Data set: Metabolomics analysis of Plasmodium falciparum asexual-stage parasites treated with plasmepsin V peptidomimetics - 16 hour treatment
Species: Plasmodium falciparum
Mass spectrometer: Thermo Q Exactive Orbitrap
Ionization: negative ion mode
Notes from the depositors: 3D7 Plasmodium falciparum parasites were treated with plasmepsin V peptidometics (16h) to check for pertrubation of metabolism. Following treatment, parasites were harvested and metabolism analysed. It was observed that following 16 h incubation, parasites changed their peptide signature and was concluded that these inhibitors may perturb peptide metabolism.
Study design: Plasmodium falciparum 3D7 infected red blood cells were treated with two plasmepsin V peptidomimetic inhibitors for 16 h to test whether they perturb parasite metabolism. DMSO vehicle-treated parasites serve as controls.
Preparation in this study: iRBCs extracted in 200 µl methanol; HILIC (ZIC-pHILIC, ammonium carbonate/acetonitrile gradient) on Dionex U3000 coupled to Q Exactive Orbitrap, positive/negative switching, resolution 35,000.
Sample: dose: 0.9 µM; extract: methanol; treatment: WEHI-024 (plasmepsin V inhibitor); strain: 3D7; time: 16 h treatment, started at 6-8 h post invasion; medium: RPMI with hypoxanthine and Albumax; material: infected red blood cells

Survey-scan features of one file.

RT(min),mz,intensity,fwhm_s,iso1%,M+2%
4.61,240.088,1.2e6,5,13,-
4.61,134.061,1.1e6,5,5,-
4.61,407.280,5.1e5,5,-,-
4.61,136.040,3.8e5,7,-,-
4.61,761.482,3.6e5,5,-,-
4.63,451.329,3.1e7,5,28,5
4.63,513.329,1.9e7,4,34,8
4.63,487.306,5.6e6,5,28,36
4.63,115.076,3.8e6,5,7,-
4.63,238.072,2.7e6,4,11,-
4.63,473.311,1.0e6,5,33,-
4.63,317.114,7.2e5,5,-,-
4.63,112.986,5.3e5,5,-,-
4.63,241.144,4.1e5,4,-,-
4.63,495.293,3.7e5,5,-,-
4.63,187.098,3.6e5,5,-,-
4.63,157.087,3.6e5,5,-,-
4.64,371.219,1.2e6,3,-,-
4.64,233.103,1.1e6,4,-,-
4.64,391.151,8.6e5,4,-,-
4.64,152.072,5.9e5,5,-,-
4.64,180.067,5.6e5,4,-,-
4.64,210.077,5.3e5,4,-,-
4.64,528.267,4.9e5,4,-,-
4.64,298.190,3.9e5,4,-,-
4.66,225.161,1.2e7,11,14,-
4.67,267.114,4.3e5,53,-,-
4.69,484.850,2.0e6,161,-,-
4.73,187.007,4.3e5,41,-,-
4.75,356.904,1.5e6,124,7,-
4.76,294.904,2.1e7,134,-,-
4.76,246.942,7.4e5,124,-,-
4.79,546.823,1.3e6,164,9,-
4.79,190.944,6.1e5,126,-,-
4.79,462.868,5.5e5,125,-,-
4.79,165.019,5.1e5,34,-,-
4.83,229.935,9.9e5,126,-,-
4.84,336.899,6.0e5,100,-,-
4.86,189.943,1.1e6,140,-,-
4.86,166.055,5.4e5,205,-,-
4.89,162.960,1.1e7,54,2,-
4.89,335.900,7.3e5,105,-,-
4.89,164.035,4.0e5,49,-,-
4.90,230.936,6.2e5,103,-,-
4.90,402.872,4.1e5,101,-,-
4.92,378.886,2.1e6,129,-,-
4.92,401.871,9.1e5,136,-,-
4.92,96.988,5.6e5,114,-,-
4.92,368.384,4.2e5,72,-,-
4.93,440.887,1.1e6,113,-,-
4.93,207.953,4.4e5,133,-,-
4.93,296.908,4.1e5,94,-,-
4.95,440.860,5.0e6,157,-,-
4.95,590.815,4.1e5,125,-,-
4.96,228.932,3.6e7,139,-,-
4.96,400.868,1.6e7,164,-,-
4.98,334.896,1.7e7,130,-,-
4.98,312.914,7.2e6,137,-,-
4.98,347.886,4.6e6,175,7,-
4.98,268.924,3.3e6,57,-,-
4.98,612.798,3.2e6,176,-,-
4.98,401.370,4.1e5,139,-,-
5.00,367.882,3.4e6,175,-,-
5.00,295.907,8.8e5,123,-,-
5.01,272.922,3.6e6,123,-,-
5.01,250.940,5.3e5,120,-,-
5.10,506.832,3.6e6,170,-,-
5.10,314.900,5.9e5,101,-,-
5.18,348.388,5.4e5,93,-,-
5.20,145.984,9.5e5,58,-,-
5.20,228.956,6.5e5,122,-,-
5.20,116.929,4.1e5,173,-,-
5.24,389.877,5.1e5,166,-,-
5.62,824.727,1.8e6,175,-,-
5.89,176.976,4.3e5,59,-,-
5.89,242.948,4.2e5,28,-,-
6.03,1014.674,3.7e5,174,-,-
6.14,115.001,6.8e5,111,-,-
6.33,875.686,6.7e5,123,-,-
6.73,718.762,8.5e5,174,-,-
6.95,685.778,4.9e5,95,-,-
7.00,559.815,5.7e5,148,-,-
7.09,930.692,9.2e5,174,-,-
7.11,579.812,6.6e5,155,-,-
7.16,665.779,6.2e5,157,-,-
7.21,632.795,3.8e5,136,-,-
7.26,738.760,4.0e5,104,19,-
7.37,109.004,6.1e5,162,5,-
7.45,116.934,3.9e5,32,-,-
7.51,293.176,1.3e6,30,19,-
7.51,149.995,8.9e5,116,-,-
7.51,154.087,8.7e5,11,10,-
7.53,114.936,5.6e5,34,-,-
7.55,143.108,1.8e6,27,-,-
7.56,193.051,2.3e6,7,13,-
7.56,248.080,1.8e6,8,37,-
7.56,241.072,9.7e5,6,-,-
7.56,91.022,6.9e5,8,-,-
7.56,221.082,5.3e5,29,-,-
7.58,313.120,3.4e6,5,18,-
7.58,237.125,2.1e6,8,14,-
7.58,115.076,2.0e6,5,8,-
7.58,391.285,1.3e6,5,21,-
7.58,556.326,1.2e6,7,21,-
7.58,171.066,1.0e6,4,-,-
7.58,599.320,9.2e5,6,-,-
7.58,584.357,8.5e5,8,27,-
7.58,183.103,5.4e5,4,-,-
7.58,1132.779,5.0e5,5,-,-
7.58,110.025,4.8e5,5,-,-
7.58,171.103,4.3e5,7,-,-
7.58,385.234,4.0e5,7,-,-
7.58,213.041,3.6e5,5,-,-
7.59,225.161,1.4e8,4,13,1
7.59,451.329,1.0e8,5,27,4
7.59,513.329,6.6e7,5,32,7
7.59,677.499,3.3e7,4,42,10
7.59,739.499,3.3e7,4,41,11
7.59,353.049,3.0e7,4,22,-
7.59,473.311,7.6e6,5,28,5
7.59,761.482,4.5e6,5,53,11
7.59,667.424,4.4e6,4,57,-
7.59,699.481,3.8e6,5,43,9
7.59,527.345,3.6e6,4,33,-
7.59,535.311,2.9e6,5,29,-
7.59,487.306,2.7e6,5,36,39
7.59,101.061,2.7e6,4,-,-
7.59,495.293,2.1e6,5,36,-
7.59,753.517,1.7e6,4,39,-
7.59,557.294,1.6e6,5,31,-
7.59,783.464,1.5e6,5,38,-
7.59,845.465,1.3e6,4,43,-
7.59,238.072,1.2e6,4,-,-
7.59,666.417,1.2e6,4,119,-
7.59,157.051,1.1e6,4,-,-
7.59,654.416,9.8e5,3,40,-
7.59,579.276,9.0e5,5,34,-
7.59,619.296,7.7e5,5,22,-
7.59,517.274,7.4e5,5,-,-
7.59,653.409,7.1e5,4,65,-
7.59,176.021,7.1e5,5,-,-
7.59,641.276,6.9e5,5,-,-
7.59,342.141,6.6e5,5,51,-
7.59,187.098,5.7e5,4,-,-
7.59,352.065,5.3e5,3,-,-
7.59,867.445,5.2e5,4,-,-
7.59,287.161,5.2e5,3,-,-
7.59,721.464,5.1e5,5,-,-
7.59,203.092,5.0e5,5,-,-
7.59,316.131,5.0e5,3,-,-
7.59,159.066,4.7e5,4,-,-
7.59,157.087,4.5e5,4,-,-
7.59,338.245,4.4e5,5,-,-
7.59,597.311,4.2e5,5,-,-
7.59,255.114,4.2e5,5,-,-
7.59,601.256,4.1e5,5,-,-
7.59,185.082,4.1e5,5,-,-
7.59,241.145,4.0e5,5,-,-
7.59,663.260,3.8e5,5,-,-
7.59,199.098,3.7e5,3,-,-
7.59,725.260,3.6e5,5,-,-
7.61,121.030,1.3e7,4,-,-
7.61,172.134,6.7e6,4,9,-
7.61,152.072,3.0e6,4,-,-
7.61,233.103,3.0e6,4,-,-
7.61,190.055,1.8e6,3,-,-
7.61,210.077,1.3e6,4,-,-
7.61,208.062,1.3e6,4,-,-
7.61,528.268,1.3e6,4,35,-
7.61,224.166,1.3e6,4,-,-
7.61,375.031,1.1e6,5,-,-
7.61,474.235,9.8e5,3,-,-
7.61,411.274,8.5e5,3,-,-
7.61,805.448,7.6e5,5,-,-
7.61,317.114,7.4e5,4,-,-
7.61,180.067,7.1e5,4,-,-
7.61,137.048,7.0e5,3,-,-
7.61,143.071,6.7e5,4,-,-
7.61,612.369,6.3e5,4,73,-
7.61,129.056,5.8e5,4,-,-
7.61,236.614,5.2e5,3,-,-
7.61,415.024,4.5e5,4,-,-
7.61,198.041,4.4e5,3,-,-
7.61,136.041,3.9e5,5,-,-
7.61,170.082,3.8e5,5,-,-
7.62,138.056,1.9e7,5,9,-
7.62,204.028,8.4e5,6,-,-
7.62,242.067,7.4e5,5,-,-
7.62,143.035,5.0e5,4,-,-
7.70,272.922,2.5e6,123,-,-
7.72,189.943,7.9e5,126,-,-
7.73,334.896,1.2e7,112,4,-
7.73,268.924,2.1e6,109,-,-
7.75,400.868,1.2e7,114,-,-
7.75,367.882,2.8e6,112,-,-
7.75,484.850,1.4e6,113,-,-
7.81,506.832,2.6e6,113,-,-
7.83,133.992,5.5e5,10,-,-
7.84,168.067,1.5e6,10,13,-
7.86,314.900,4.7e5,95,-,-
7.87,440.860,3.4e6,113,-,-
7.87,824.727,1.8e6,122,-,-
7.87,1014.674,3.7e5,87,-,-
7.89,347.886,3.7e6,114,-,-
7.92,228.932,2.5e7,126,-,-
7.92,930.692,9.1e5,121,14,-
7.92,389.877,3.8e5,111,-,-
7.94,312.914,5.3e6,120,-,-
7.94,440.887,6.9e5,108,-,-
7.95,378.886,1.5e6,113,-,-
8.00,188.939,2.9e7,131,-,-
8.00,140.978,5.8e6,146,-,-
8.00,96.988,5.1e5,133,-,-
8.01,294.904,1.5e7,117,-,-
8.01,228.956,5.2e5,127,-,-
8.01,190.944,4.3e5,120,-,-
8.06,559.815,5.0e5,121,-,-
8.09,546.823,9.9e5,103,-,-
8.09,579.811,5.7e5,121,15,-
8.09,348.388,4.3e5,100,-,-
8.12,100.986,1.1e7,166,-,-
8.12,184.968,8.4e6,142,3,-
8.12,144.976,6.9e6,160,-,-
8.12,250.940,4.3e5,108,-,-
8.14,356.904,1.1e6,108,4,-
8.15,206.950,1.1e7,131,-,-
8.15,246.942,6.1e5,116,-,-
8.22,718.762,8.9e5,121,-,-
8.26,186.056,9.9e5,14,14,-
8.26,685.778,5.0e5,121,9,-
8.26,142.066,4.2e5,13,9,-
8.36,178.051,5.6e5,14,-,-
8.41,122.968,1.7e7,136,-,-
8.44,162.960,6.7e6,121,-,-
8.44,230.936,4.5e5,123,-,-
8.45,229.935,7.5e5,120,-,-
8.45,738.759,4.4e5,112,-,-
8.53,218.103,6.5e5,13,7,-
8.56,336.899,3.6e5,105,-,-
8.58,771.745,4.1e5,114,-,-
8.61,665.779,5.4e5,118,-,-
8.82,632.795,4.2e5,109,-,-
8.93,179.059,4.8e5,15,27,-
8.94,359.125,7.8e5,14,22,-
9.46,89.024,8.5e5,18,-,-
9.71,89.024,1.9e6,17,-,-
9.73,164.072,4.4e6,17,10,-
9.82,278.941,4.6e5,15,-,-
9.84,298.937,6.7e5,15,-,-
9.84,351.919,5.9e5,16,-,-
9.84,384.905,5.3e5,16,-,-
9.84,437.887,4.6e5,16,-,-
9.85,331.923,7.0e5,17,-,-
9.85,408.934,6.9e5,15,-,-
9.85,404.901,3.8e5,17,-,-
9.87,197.006,5.3e6,13,5,-
9.87,236.998,1.5e6,13,6,-
9.87,368.942,1.5e6,13,6,-
9.87,219.014,1.1e6,13,7,-
9.87,474.906,5.9e5,13,14,-
9.87,342.963,4.1e5,12,-,-
9.89,135.031,2.2e7,13,6,-
9.89,157.013,8.9e6,13,5,-
9.89,302.970,2.3e6,13,-,-
9.89,293.052,6.2e5,9,13,-
9.89,315.034,5.8e5,9,17,-
9.89,337.016,5.7e5,8,14,-
9.89,280.988,3.6e5,13,-,-
9.90,262.977,1.9e6,14,-,-
9.92,395.112,7.0e5,13,18,-
9.92,417.094,6.5e5,11,16,-
9.93,439.076,4.7e5,12,17,-
10.07,533.002,4.8e5,34,18,-
10.13,554.985,5.6e5,29,-,-
10.13,660.949,4.0e5,24,-,-
10.19,576.967,6.7e5,27,-,-
10.19,150.017,3.9e5,16,-,-
10.24,128.035,7.1e6,16,6,1
10.32,130.087,1.0e7,16,-,-
10.35,405.030,1.9e6,47,12,-
10.35,471.002,9.9e5,36,-,-
10.35,709.102,3.8e5,25,-,-
10.36,131.091,6.8e5,14,-,-
10.38,365.038,5.0e6,43,14,6
10.38,449.020,6.8e5,35,-,-
10.39,237.138,9.9e5,4,-,-
10.39,427.038,6.7e5,36,-,-
10.44,387.046,5.6e5,23,-,-
10.46,689.430,7.7e6,28,39,-
10.46,625.120,9.7e5,20,-,-
10.46,863.220,5.0e5,14,-,-
10.47,299.066,8.6e6,25,10,-
10.47,343.056,4.4e6,24,12,-
10.47,303.063,2.3e6,19,14,-
10.47,237.072,1.7e6,13,-,-
10.47,277.084,1.5e6,21,-,-
10.47,737.271,3.8e5,10,-,-
10.49,603.137,1.7e6,17,25,-
10.49,759.254,3.6e5,9,-,-
10.50,259.073,4.0e7,19,-,-
10.50,519.154,4.6e6,16,21,12
10.50,779.238,8.1e5,14,-,-
10.50,917.602,4.6e5,23,-,-
10.50,184.098,4.4e5,16,-,-
10.50,995.354,4.2e5,7,53,-
10.52,237.091,3.3e8,16,9,4
10.52,497.172,1.8e7,14,20,10
10.52,299.092,8.2e6,16,12,5
10.52,261.068,1.6e6,21,-,-
10.52,93.973,4.0e5,6,-,-
10.53,475.190,1.8e7,12,21,11
10.53,757.256,1.7e6,12,26,-
10.55,260.077,3.6e6,19,-,-
10.55,237.045,2.3e6,4,-,-
10.55,735.272,1.8e6,11,34,-
10.55,237.130,1.7e6,9,-,-
10.55,237.144,7.8e5,4,-,-
10.55,581.156,5.2e5,14,-,-
10.56,691.432,1.1e6,26,-,-
10.56,713.291,9.6e5,10,33,-
10.56,136.007,3.9e5,16,-,-
10.56,1017.336,3.9e5,10,-,-
10.58,257.058,7.7e5,22,-,-
10.59,915.599,2.0e6,23,62,-
10.59,463.260,3.7e5,16,-,-
10.68,554.985,3.8e5,8,-,-
10.70,740.496,9.0e5,10,41,9
10.70,146.046,6.4e5,17,-,-
10.70,576.966,4.0e5,9,-,-
10.76,514.325,5.9e6,23,27,-
10.78,178.072,9.9e5,12,7,-
10.79,162.960,1.1e6,31,-,-
10.81,130.087,8.3e6,15,7,-
10.83,228.932,3.0e6,97,-,-
10.90,146.966,1.5e6,15,-,-
10.99,440.861,9.0e5,76,-,-
10.99,824.727,7.8e5,61,-,-
11.00,400.868,2.9e6,72,-,-
11.00,294.904,1.9e6,88,-,-
11.00,334.896,1.9e6,88,-,-
11.00,347.886,1.2e6,64,-,-
11.00,312.914,7.3e5,95,-,-
11.00,484.850,4.2e5,76,-,-
11.00,718.763,4.0e5,48,12,-
11.00,930.692,4.0e5,51,12,-
11.02,367.882,9.5e5,60,6,-
11.02,612.798,9.5e5,67,-,-
11.02,506.832,8.3e5,76,-,-
11.18,188.036,4.3e5,15,9,5
11.19,148.044,3.0e6,15,6,5
11.19,232.026,3.9e5,15,5,3
11.27,203.083,1.6e6,17,13,1
11.29,225.065,3.6e5,17,14,-
11.57,166.054,1.8e6,231,-,-
11.68,222.098,4.0e5,15,11,-
11.97,149.046,4.8e5,19,7,-
12.10,116.072,2.0e6,16,6,-
12.20,177.041,4.0e6,28,7,1
12.34,114.056,1.3e6,17,6,-
12.34,290.088,9.0e5,20,-,-
12.44,236.078,4.2e5,14,8,-
12.51,287.052,1.2e6,15,12,2
12.57,135.030,2.4e6,19,5,-
12.57,100.986,8.7e5,17,1,-
12.62,253.086,4.2e5,15,-,-
12.65,320.092,4.8e5,14,-,-
12.67,513.329,2.1e6,145,-,-
12.70,451.329,3.6e6,150,28,-
12.70,222.098,6.7e5,16,10,-
12.76,677.499,8.1e5,159,42,11
12.78,180.067,5.0e6,17,11,1
12.78,191.056,1.3e6,15,9,2
12.80,179.056,6.6e6,29,6,1
12.80,202.049,1.3e6,17,10,-
12.80,242.041,6.6e5,19,11,-
12.81,308.013,5.1e5,20,12,-
12.86,100.986,6.4e5,5,-,-
13.03,156.943,3.7e5,76,-,-
13.09,100.986,5.3e5,10,-,-
13.12,290.088,1.5e6,14,12,2
13.12,244.906,3.6e5,30,-,-
13.21,204.913,7.5e5,33,3,7
13.24,100.986,4.7e5,8,-,-
13.35,220.887,6.9e5,25,3,-
13.37,100.986,3.8e5,18,-,-
13.39,138.942,3.8e5,36,-,-
13.45,346.056,2.2e6,15,12,2
13.50,165.020,1.9e6,90,-,-
13.55,96.970,5.0e5,5,-,-
13.60,662.103,1.1e7,14,26,7
13.60,540.052,1.9e6,14,19,4
13.60,700.060,5.4e5,14,29,14
13.60,578.010,5.1e5,12,22,15
13.64,195.051,1.1e7,25,7,-
13.68,98.967,1.4e6,6,-,-
13.69,219.029,6.2e5,15,-,-
13.69,698.081,4.3e5,10,26,-
13.72,181.072,1.5e7,17,7,1
13.72,197.808,1.2e6,6,-,-
13.72,195.811,9.5e5,6,-,-
